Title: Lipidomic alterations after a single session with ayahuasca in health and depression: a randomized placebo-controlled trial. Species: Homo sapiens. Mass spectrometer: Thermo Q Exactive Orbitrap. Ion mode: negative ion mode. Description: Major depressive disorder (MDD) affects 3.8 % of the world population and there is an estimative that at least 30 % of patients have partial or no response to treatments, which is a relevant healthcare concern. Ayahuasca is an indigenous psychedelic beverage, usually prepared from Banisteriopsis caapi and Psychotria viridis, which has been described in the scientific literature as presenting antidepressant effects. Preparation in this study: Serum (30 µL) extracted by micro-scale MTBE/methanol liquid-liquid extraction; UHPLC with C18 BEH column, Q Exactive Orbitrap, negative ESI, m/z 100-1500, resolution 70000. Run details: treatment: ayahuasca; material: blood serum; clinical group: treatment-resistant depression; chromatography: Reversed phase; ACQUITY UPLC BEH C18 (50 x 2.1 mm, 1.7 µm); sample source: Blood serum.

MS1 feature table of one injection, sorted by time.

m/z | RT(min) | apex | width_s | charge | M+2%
466.5756 | 9.00 | 2.0e5 | 13 | - | -
343.1759 | 9.00 | 1.4e5 | 10 | - | -
358.9456 | 9.00 | 1.1e5 | 6 | - | -
461.2771 | 9.00 | 1.1e5 | 4 | - | -
165.0407 | 9.00 | 1.1e5 | 8 | - | -
465.0327 | 9.01 | 4.6e5 | 7 | - | -
676.2921 | 9.01 | 3.2e5 | 29 | - | -
564.2367 | 9.01 | 2.6e5 | 4 | - | -
211.1340 | 9.01 | 1.9e5 | 19 | - | -
487.2093 | 9.01 | 1.8e5 | 13 | - | -
271.1189 | 9.01 | 1.7e5 | 15 | - | -
279.0390 | 9.01 | 1.5e5 | 14 | - | -
629.3014 | 9.01 | 1.2e5 | 10 | - | -
168.0197 | 9.02 | 2.2e5 | 7 | - | -
761.5830 | 9.02 | 2.0e5 | 6 | - | -
336.9645 | 9.02 | 1.7e5 | 5 | - | -
196.9943 | 9.02 | 1.6e5 | 7 | - | -
371.1704 | 9.02 | 1.2e5 | 5 | - | -
209.0043 | 9.02 | 9.6e4 | 5 | - | -
637.3055 | 9.03 | 2.1e5 | 32 | - | -
396.9834 | 9.03 | 2.1e5 | 23 | - | -
256.9461 | 9.03 | 1.9e5 | 7 | - | -
913.5562 | 9.03 | 1.7e5 | 11 | - | -
369.3013 | 9.03 | 1.5e5 | 12 | - | -
561.3253 | 9.03 | 1.5e5 | 4 | - | -
454.2917 | 9.05 | 4.5e5 | 29 | - | -
460.3305 | 9.05 | 2.4e5 | 17 | - | -
176.9809 | 9.05 | 1.9e5 | 8 | - | -
126.9050 | 9.05 | 1.7e5 | 5 | - | -
141.0920 | 9.05 | 1.6e5 | 13 | - | -
535.3861 | 9.05 | 1.5e5 | 6 | - | -
697.3267 | 9.06 | 3.6e5 | 29 | - | -
547.2960 | 9.06 | 3.5e5 | 17 | - | -
367.3582 | 9.06 | 3.0e5 | 27 | - | -
389.1817 | 9.06 | 1.6e5 | 31 | - | -
159.9755 | 9.06 | 1.5e5 | 11 | - | -
201.0769 | 9.06 | 1.2e5 | 7 | - | -
239.0932 | 9.06 | 1.2e5 | 8 | - | -
519.3492 | 9.07 | 2.3e5 | 27 | - | -
216.9883 | 9.07 | 1.7e5 | 11 | - | -
364.9856 | 9.07 | 1.6e5 | 11 | - | -
173.0818 | 9.07 | 1.5e5 | 11 | - | -
203.0294 | 9.08 | 1.7e5 | 12 | - | -
421.2907 | 9.08 | 1.6e5 | 6 | - | -
234.1579 | 9.08 | 1.4e5 | 4 | - | -
224.0235 | 9.08 | 1.1e5 | 5 | - | -
548.3147 | 9.09 | 3.1e5 | 9 | - | -
640.2657 | 9.09 | 2.6e5 | 35 | - | -
766.2876 | 9.09 | 2.0e5 | 10 | - | -
665.3169 | 9.09 | 1.8e5 | 14 | - | -
392.9050 | 9.09 | 1.5e5 | 12 | - | -
551.3426 | 9.09 | 1.4e5 | 13 | - | -
557.2999 | 9.11 | 4.8e5 | 87 | - | -
625.2349 | 9.11 | 1.5e5 | 4 | - | -
221.9994 | 9.11 | 1.4e5 | 14 | - | -
411.3482 | 9.11 | 1.4e5 | 6 | - | -
112.0016 | 9.11 | 1.1e5 | 4 | - | -
407.2821 | 9.12 | 5.0e5 | 21 | - | -
465.0390 | 9.12 | 4.3e5 | 6 | - | -
563.2757 | 9.12 | 3.4e5 | 30 | - | -
239.1288 | 9.12 | 2.3e5 | 14 | - | -
686.5685 | 9.12 | 1.9e5 | 10 | - | -
180.0666 | 9.12 | 1.9e5 | 69 | - | -
315.1810 | 9.12 | 1.8e5 | 10 | - | -
681.3022 | 9.12 | 1.5e5 | 7 | - | -
241.1808 | 9.12 | 1.4e5 | 22 | - | -
116.4532 | 9.12 | 1.3e5 | 70 | - | -
341.1962 | 9.12 | 1.2e5 | 14 | - | -
325.2387 | 9.12 | 9.2e4 | 4 | - | -
793.5678 | 9.13 | 2.4e5 | 46 | - | -
694.2474 | 9.13 | 1.8e5 | 12 | - | -
585.2772 | 9.13 | 1.8e5 | 6 | - | -
298.1562 | 9.13 | 1.6e5 | 17 | - | -
495.3181 | 9.13 | 1.6e5 | 13 | - | -
407.2652 | 9.13 | 1.5e5 | 4 | - | -
270.2523 | 9.13 | 1.5e5 | 6 | - | -
449.0990 | 9.13 | 1.5e5 | 9 | - | -
173.1181 | 9.13 | 1.4e5 | 9 | - | -
293.8912 | 9.13 | 1.4e5 | 14 | - | -
313.1296 | 9.13 | 1.4e5 | 6 | - | -
269.0131 | 9.13 | 1.3e5 | 8 | - | -
331.1767 | 9.13 | 1.3e5 | 6 | - | -
403.1965 | 9.13 | 1.2e5 | 12 | - | -
495.3444 | 9.14 | 3.2e5 | 11 | - | -
693.3019 | 9.14 | 2.3e5 | 7 | - | -
390.9143 | 9.14 | 1.8e5 | 14 | - | -
343.1761 | 9.14 | 1.8e5 | 30 | - | -
157.0505 | 9.14 | 1.5e5 | 10 | - | -
394.9810 | 9.14 | 1.4e5 | 4 | - | -
186.1137 | 9.14 | 1.3e5 | 6 | - | -
371.1704 | 9.14 | 1.2e5 | 7 | - | -
255.1238 | 9.14 | 1.2e5 | 13 | - | -
347.1713 | 9.14 | 1.1e5 | 7 | - | -
122.0329 | 9.14 | 1.0e5 | 5 | - | -
301.9804 | 9.16 | 1.8e5 | 6 | - | -
844.6064 | 9.16 | 1.7e5 | 14 | - | -
387.2749 | 9.16 | 1.3e5 | 9 | - | -
375.8938 | 9.16 | 1.2e5 | 7 | - | -
333.1553 | 9.16 | 1.2e5 | 7 | - | -
134.8654 | 9.16 | 1.2e5 | 7 | - | -
387.2030 | 9.17 | 1.9e5 | 28 | - | -
579.5348 | 9.17 | 1.9e5 | 18 | - | -
442.9797 | 9.17 | 1.7e5 | 19 | - | -
345.1554 | 9.17 | 1.6e5 | 8 | - | -
216.9889 | 9.17 | 1.6e5 | 7 | - | -
787.5969 | 9.17 | 1.4e5 | 16 | - | -
466.5774 | 9.17 | 1.4e5 | 9 | - | -
257.2393 | 9.17 | 1.2e5 | 3 | - | -
162.0197 | 9.17 | 1.1e5 | 7 | - | -
602.3099 | 9.18 | 4.6e5 | 63 | - | -
137.0274 | 9.18 | 4.0e5 | 8 | - | -
339.3267 | 9.18 | 3.8e5 | 30 | - | -
566.3799 | 9.18 | 2.0e5 | 9 | - | -
548.2980 | 9.18 | 1.9e5 | 12 | - | -
200.1737 | 9.18 | 1.6e5 | 12 | - | -
267.2331 | 9.18 | 1.1e5 | 5 | - | -
215.1288 | 9.19 | 1.8e5 | 22 | - | -
327.2540 | 9.19 | 1.7e5 | 6 | - | -
299.1863 | 9.19 | 1.4e5 | 9 | - | -
494.8986 | 9.19 | 1.3e5 | 7 | - | -
407.2941 | 9.19 | 1.2e5 | 6 | - | -
465.0484 | 9.20 | 2.6e5 | 4 | - | -
155.1077 | 9.20 | 1.6e5 | 30 | - | -
229.1079 | 9.21 | 1.6e5 | 9 | - | -
529.2688 | 9.21 | 1.3e5 | 10 | - | -
717.4620 | 9.21 | 1.3e5 | 5 | - | -
378.0587 | 9.21 | 1.3e5 | 9 | - | -
298.2469 | 9.21 | 1.1e5 | 7 | - | -
660.3453 | 9.21 | 1.1e5 | 4 | - | -
413.2207 | 9.21 | 1.1e5 | 4 | - | -
639.2644 | 9.23 | 4.4e5 | 44 | - | -
224.9928 | 9.23 | 2.2e5 | 41 | - | -
202.9968 | 9.23 | 1.5e5 | 11 | - | -
840.5756 | 9.23 | 1.1e5 | 6 | - | -
203.0296 | 9.24 | 1.8e5 | 7 | - | -
259.1188 | 9.24 | 1.8e5 | 29 | - | -
415.2334 | 9.24 | 1.7e5 | 13 | - | -
274.9619 | 9.24 | 1.5e5 | 14 | - | -
285.1343 | 9.24 | 1.3e5 | 6 | - | -
625.2867 | 9.24 | 1.3e5 | 6 | - | -
275.1504 | 9.24 | 1.1e5 | 6 | - | -
137.0273 | 9.25 | 3.9e5 | 4 | - | -
174.9924 | 9.25 | 2.5e5 | 30 | - | -
173.1183 | 9.25 | 1.5e5 | 9 | - | -
245.1029 | 9.25 | 1.5e5 | 9 | - | -
359.2078 | 9.25 | 1.3e5 | 32 | - | -
673.3480 | 9.25 | 1.2e5 | 9 | - | -
169.0170 | 9.25 | 1.2e5 | 5 | - | -
248.0798 | 9.25 | 1.1e5 | 12 | - | -
149.0094 | 9.26 | 1.5e5 | 17 | - | -
178.0955 | 9.26 | 1.3e5 | 7 | - | -
194.9884 | 9.26 | 1.3e5 | 5 | - | -
866.5821 | 9.27 | 2.1e5 | 21 | - | -
361.1865 | 9.27 | 1.6e5 | 8 | - | -
141.0243 | 9.27 | 1.4e5 | 13 | - | -
588.3069 | 9.29 | 2.1e5 | 21 | - | -
643.3553 | 9.29 | 1.7e5 | 17 | - | -
162.0196 | 9.29 | 1.7e5 | 4 | - | -
586.3337 | 9.30 | 2.2e5 | 53 | - | -
283.1915 | 9.30 | 1.9e5 | 4 | - | -
445.2435 | 9.30 | 1.3e5 | 14 | - | -
116.9286 | 9.30 | 1.1e5 | 6 | - | -
173.0820 | 9.30 | 9.6e4 | 4 | - | -
639.5683 | 9.31 | 3.8e5 | 10 | 1 | -
216.9190 | 9.31 | 2.0e5 | 24 | - | -
331.1763 | 9.31 | 1.4e5 | 7 | - | -
327.1450 | 9.31 | 1.4e5 | 9 | - | -
333.1555 | 9.31 | 1.2e5 | 9 | - | -
408.8696 | 9.31 | 1.1e5 | 14 | - | -
681.3022 | 9.32 | 1.4e5 | 22 | - | -
328.9591 | 9.32 | 1.4e5 | 19 | - | -
473.2815 | 9.32 | 1.2e5 | 5 | - | -
137.0274 | 9.33 | 3.4e5 | 6 | - | -
141.0112 | 9.33 | 2.7e5 | 27 | - | -
687.3086 | 9.33 | 2.0e5 | 23 | - | -
264.9462 | 9.33 | 2.0e5 | 32 | - | -
465.5817 | 9.33 | 2.0e5 | 5 | - | -
270.2523 | 9.33 | 1.5e5 | 7 | - | -
597.3487 | 9.33 | 1.1e5 | 6 | - | -
642.5422 | 9.35 | 2.1e5 | 10 | - | -
379.2521 | 9.35 | 1.5e5 | 37 | - | -
217.0900 | 9.35 | 1.5e5 | 5 | - | -
182.9886 | 9.35 | 1.4e5 | 11 | - | -
173.0454 | 9.35 | 1.3e5 | 12 | - | -
375.2027 | 9.35 | 1.3e5 | 12 | - | -
287.9117 | 9.35 | 1.1e5 | 9 | - | -
870.6231 | 9.36 | 1.9e5 | 5 | - | -
484.2643 | 9.36 | 1.6e5 | 7 | - | -
336.9642 | 9.36 | 1.4e5 | 31 | - | -
411.3483 | 9.36 | 9.4e4 | 5 | - | -
159.1025 | 9.37 | 1.3e5 | 6 | - | -
186.1137 | 9.37 | 1.1e5 | 6 | - | -
548.2580 | 9.38 | 1.8e5 | 14 | - | -
801.2629 | 9.38 | 1.6e5 | 20 | - | -
227.1291 | 9.38 | 1.3e5 | 25 | - | -
158.9889 | 9.38 | 1.2e5 | 7 | - | -
345.2282 | 9.38 | 1.1e5 | 6 | - | -
298.2469 | 9.38 | 1.1e5 | 11 | - | -
497.3161 | 9.39 | 3.5e5 | 12 | - | -
269.0131 | 9.39 | 1.4e5 | 9 | - | -
280.9742 | 9.39 | 1.4e5 | 12 | - | -
433.2082 | 9.39 | 1.4e5 | 9 | - | -
213.0153 | 9.39 | 1.1e5 | 8 | - | -
354.0138 | 9.39 | 1.1e5 | 13 | - | -
189.9796 | 9.39 | 9.5e4 | 8 | - | -
361.2232 | 9.39 | 8.0e4 | 6 | - | -
844.6044 | 9.41 | 1.3e5 | 6 | - | -
225.1134 | 9.41 | 1.3e5 | 12 | - | -
778.5871 | 9.41 | 9.8e4 | 6 | - | -
423.3841 | 9.42 | 2.0e5 | 31 | - | -
360.0168 | 9.42 | 1.9e5 | 65 | - | -
276.9312 | 9.42 | 1.3e5 | 8 | - | -
378.9851 | 9.42 | 1.3e5 | 7 | - | -
364.8888 | 9.42 | 1.2e5 | 12 | - | -
465.0474 | 9.42 | 1.1e5 | 5 | - | -
509.3154 | 9.42 | 1.0e5 | 3 | - | -
690.3645 | 9.42 | 1.0e5 | 19 | - | -
616.2718 | 9.43 | 2.1e5 | 19 | - | -
300.0809 | 9.43 | 2.0e5 | 22 | - | -
200.1737 | 9.43 | 1.7e5 | 8 | - | -
588.3067 | 9.43 | 1.2e5 | 4 | - | -
673.3482 | 9.43 | 1.0e5 | 4 | - | -
433.3165 | 9.46 | 1.8e5 | 10 | - | -
658.3726 | 9.46 | 1.8e5 | 17 | - | -
428.9152 | 9.46 | 1.6e5 | 9 | - | -
508.4811 | 9.46 | 1.4e5 | 8 | - | -
294.1790 | 9.46 | 1.1e5 | 9 | - | -
204.0263 | 9.46 | 9.4e4 | 11 | - | -
840.5756 | 9.46 | 8.8e4 | 6 | - | -
473.3842 | 9.47 | 3.4e5 | 6 | - | -
479.3741 | 9.47 | 1.5e5 | 8 | - | -
301.0775 | 9.47 | 1.5e5 | 32 | - | -
475.2539 | 9.47 | 8.7e4 | 4 | - | -
558.3031 | 9.48 | 1.9e5 | 23 | - | -
217.0169 | 9.48 | 1.9e5 | 4 | - | -
234.1580 | 9.48 | 1.9e5 | 48 | - | -
597.3492 | 9.48 | 1.5e5 | 9 | - | -
579.5351 | 9.48 | 1.3e5 | 8 | - | -
465.5706 | 9.48 | 1.3e5 | 18 | - | -
299.1863 | 9.48 | 1.3e5 | 12 | - | -
118.0411 | 9.48 | 1.1e5 | 4 | - | -
231.0873 | 9.48 | 9.8e4 | 6 | - | -
336.9519 | 9.48 | 9.8e4 | 6 | - | -
375.1662 | 9.49 | 1.7e5 | 47 | - | -
126.9050 | 9.49 | 1.7e5 | 51 | - | -
202.9968 | 9.49 | 1.6e5 | 21 | - | -
371.1705 | 9.49 | 1.5e5 | 15 | - | -
293.8913 | 9.49 | 1.2e5 | 8 | - | -
475.3102 | 9.50 | 1.7e5 | 4 | - | -
300.2625 | 9.50 | 1.7e5 | 33 | - | -
169.0169 | 9.50 | 1.3e5 | 32 | - | -
229.1443 | 9.50 | 1.3e5 | 17 | - | -
482.2976 | 9.50 | 1.0e5 | 6 | - | -
521.2766 | 9.50 | 1.0e5 | 6 | - | -
767.2854 | 9.50 | 9.6e4 | 4 | - | -
216.9885 | 9.51 | 2.0e5 | 35 | - | -
301.2021 | 9.51 | 1.5e5 | 6 | - | -
141.0093 | 9.51 | 1.1e5 | 6 | - | -
234.9757 | 9.51 | 1.0e5 | 5 | - | -
303.1451 | 9.51 | 9.9e4 | 4 | - | -
199.0528 | 9.51 | 9.1e4 | 5 | - | -
137.0275 | 9.53 | 3.9e5 | 31 | - | -
199.1340 | 9.53 | 1.9e5 | 71 | - | -
173.1182 | 9.53 | 1.5e5 | 18 | - | -
287.9114 | 9.53 | 1.2e5 | 12 | - | -
221.9993 | 9.53 | 1.2e5 | 22 | - | -
178.1238 | 9.53 | 9.0e4 | 7 | - | -
257.2395 | 9.54 | 1.3e5 | 7 | - | -
375.2936 | 9.54 | 1.2e5 | 9 | - | -
537.3040 | 9.55 | 1.7e5 | 6 | - | -
642.2633 | 9.55 | 1.4e5 | 9 | - | -
623.5628 | 9.55 | 1.2e5 | 9 | - | -
216.9847 | 9.55 | 9.5e4 | 6 | - | -
371.2079 | 9.56 | 1.4e5 | 15 | - | -
127.0400 | 9.56 | 1.3e5 | 3 | - | -
465.5798 | 9.56 | 1.3e5 | 6 | - | -
341.2698 | 9.56 | 1.2e5 | 6 | - | -
433.2080 | 9.56 | 1.2e5 | 5 | - | -
669.2573 | 9.56 | 1.2e5 | 6 | - | -
619.3255 | 9.56 | 1.1e5 | 7 | - | -
149.0095 | 9.56 | 8.1e4 | 7 | - | -
741.2967 | 9.57 | 1.5e5 | 29 | - | -
331.1763 | 9.57 | 1.4e5 | 44 | - | -
194.9887 | 9.57 | 1.2e5 | 3 | - | -
496.3402 | 9.57 | 9.3e4 | 4 | - | -
457.9987 | 9.59 | 1.6e5 | 46 | - | -
588.3067 | 9.59 | 9.9e4 | 4 | - | -
204.0264 | 9.60 | 1.3e5 | 7 | - | -
403.1965 | 9.60 | 1.2e5 | 10 | - | -
341.1963 | 9.60 | 1.2e5 | 4 | - | -
403.2334 | 9.60 | 1.2e5 | 7 | - | -
407.2652 | 9.60 | 1.1e5 | 14 | - | -
219.9990 | 9.60 | 9.3e4 | 6 | - | -
269.0132 | 9.61 | 1.4e5 | 15 | - | -
776.6156 | 9.62 | 1.8e5 | 34 | - | -
687.3091 | 9.62 | 1.8e5 | 8 | - | -
870.6225 | 9.62 | 1.6e5 | 33 | - | -
486.3098 | 9.62 | 1.5e5 | 27 | - | -
666.3182 | 9.62 | 1.4e5 | 4 | - | -
379.0546 | 9.62 | 1.3e5 | 9 | - | -
158.9888 | 9.62 | 1.3e5 | 22 | - | -
245.9969 | 9.62 | 1.1e5 | 24 | - | -
630.3420 | 9.62 | 1.1e5 | 6 | - | -
361.0121 | 9.64 | 1.6e5 | 17 | - | -
217.0902 | 9.64 | 1.5e5 | 8 | - | -
415.1974 | 9.64 | 1.2e5 | 9 | - | -
479.3048 | 9.64 | 9.6e4 | 4 | - | -
558.3013 | 9.65 | 1.8e5 | 9 | - | -
183.0047 | 9.65 | 1.1e5 | 9 | - | -
413.2189 | 9.65 | 8.4e4 | 6 | - | -
217.0169 | 9.66 | 1.7e5 | 9 | - | -
255.1238 | 9.66 | 1.4e5 | 30 | - | -
187.1339 | 9.66 | 1.3e5 | 22 | - | -
645.2958 | 9.66 | 1.2e5 | 5 | - | -
802.2649 | 9.66 | 1.1e5 | 5 | - | -
239.0924 | 9.66 | 1.1e5 | 9 | - | -
399.2388 | 9.66 | 9.7e4 | 6 | - | -
545.0150 | 9.67 | 1.3e5 | 13 | - | -
285.2707 | 9.67 | 1.3e5 | 25 | - | -
171.0200 | 9.67 | 1.1e5 | 11 | - | -
168.0301 | 9.67 | 1.1e5 | 7 | - | -
441.0179 | 9.68 | 1.8e5 | 70 | - | -
471.2916 | 9.68 | 1.7e5 | 18 | - | -
378.9850 | 9.68 | 1.6e5 | 25 | - | -
375.2024 | 9.68 | 1.4e5 | 14 | - | -
217.0873 | 9.70 | 1.8e5 | 37 | - | -
345.1555 | 9.70 | 1.5e5 | 41 | - | -
257.2394 | 9.70 | 1.1e5 | 8 | - | -
298.2467 | 9.70 | 1.1e5 | 9 | - | -
182.9885 | 9.70 | 1.1e5 | 9 | - | -
593.3158 | 9.70 | 8.8e4 | 4 | - | -
303.1813 | 9.71 | 1.1e5 | 7 | - | -
314.9154 | 9.71 | 1.0e5 | 11 | - | -
551.3628 | 9.71 | 8.1e4 | 7 | - | -
345.2282 | 9.72 | 1.7e5 | 19 | - | -
597.3494 | 9.72 | 1.5e5 | 12 | - | -
213.0155 | 9.72 | 1.4e5 | 23 | - | -
162.0196 | 9.72 | 1.4e5 | 30 | - | -
270.2523 | 9.72 | 1.3e5 | 19 | - | -
614.9845 | 9.72 | 1.3e5 | 14 | - | -
355.9779 | 9.72 | 1.2e5 | 6 | - | -
363.0426 | 9.72 | 1.1e5 | 8 | - | -
767.2861 | 9.72 | 1.1e5 | 7 | - | -
361.2233 | 9.72 | 1.1e5 | 5 | - | -
403.1972 | 9.72 | 9.3e4 | 3 | - | -
574.9660 | 9.72 | 8.9e4 | 7 | - | -
168.0197 | 9.73 | 2.2e5 | 54 | - | -
494.8991 | 9.73 | 9.8e4 | 7 | - | -
453.3950 | 9.74 | 1.2e5 | 16 | - | -
280.9742 | 9.76 | 1.6e5 | 17 | - | -
241.1808 | 9.76 | 1.3e5 | 10 | - | -
126.9871 | 9.76 | 8.9e4 | 7 | - | -
285.1346 | 9.76 | 8.4e4 | 5 | - | -
550.5284 | 9.77 | 1.9e5 | 5 | - | -
461.2398 | 9.77 | 1.5e5 | 20 | - | -
141.0920 | 9.77 | 1.4e5 | 19 | - | -
526.3315 | 9.77 | 1.4e5 | 22 | - | -
445.2572 | 9.77 | 1.1e5 | 5 | - | -
371.2075 | 9.77 | 8.7e4 | 5 | - | -
123.9020 | 9.78 | 1.6e5 | 64 | - | -
393.2677 | 9.78 | 1.4e5 | 12 | - | -
268.9015 | 9.78 | 1.4e5 | 27 | - | -
159.9755 | 9.78 | 1.0e5 | 6 | - | -
359.2077 | 9.78 | 9.3e4 | 14 | - | -
408.8693 | 9.78 | 8.5e4 | 6 | - | -
690.3639 | 9.78 | 8.1e4 | 4 | - | -
194.9280 | 9.79 | 1.3e5 | 14 | - | -
223.0281 | 9.79 | 1.1e5 | 10 | - | -
199.0529 | 9.80 | 1.1e5 | 7 | - | -
532.9816 | 9.80 | 1.0e5 | 4 | - | -
333.1556 | 9.80 | 9.0e4 | 3 | - | -
317.1968 | 9.82 | 1.2e5 | 15 | - | -
229.1444 | 9.83 | 1.2e5 | 8 | - | -
216.0045 | 9.83 | 1.2e5 | 7 | - | -
619.3247 | 9.83 | 7.8e4 | 5 | - | -
141.0116 | 9.84 | 2.4e5 | 32 | - | -
155.1077 | 9.84 | 1.5e5 | 27 | - | -
243.1601 | 9.84 | 1.4e5 | 38 | - | -
116.9286 | 9.84 | 1.2e5 | 10 | - | -
231.0872 | 9.84 | 1.2e5 | 5 | - | -
148.9701 | 9.85 | 1.9e5 | 46 | - | -
141.0244 | 9.85 | 1.2e5 | 27 | - | -
204.0263 | 9.85 | 1.1e5 | 8 | - | -
542.2975 | 9.85 | 9.1e4 | 5 | - | -
122.0327 | 9.85 | 9.1e4 | 6 | - | -
459.2245 | 9.85 | 9.0e4 | 5 | - | -
163.0400 | 9.87 | 1.0e5 | 5 | - | -
474.8533 | 9.87 | 1.0e5 | 4 | - | -
467.2862 | 9.89 | 1.8e5 | 9 | - | -
217.0171 | 9.89 | 1.8e5 | 10 | - | -
327.1451 | 9.89 | 1.2e5 | 9 | - | -
748.3321 | 9.90 | 1.3e5 | 9 | - | -
490.8735 | 9.90 | 1.2e5 | 8 | - | -
419.2286 | 9.90 | 1.1e5 | 7 | - | -
234.9757 | 9.90 | 9.3e4 | 7 | - | -
733.5496 | 9.91 | 2.8e5 | 15 | - | -
280.9742 | 9.91 | 1.6e5 | 3 | - | -
369.3009 | 9.91 | 1.4e5 | 38 | - | -
182.9886 | 9.91 | 1.3e5 | 7 | - | -
473.2764 | 9.91 | 1.2e5 | 6 | - | -
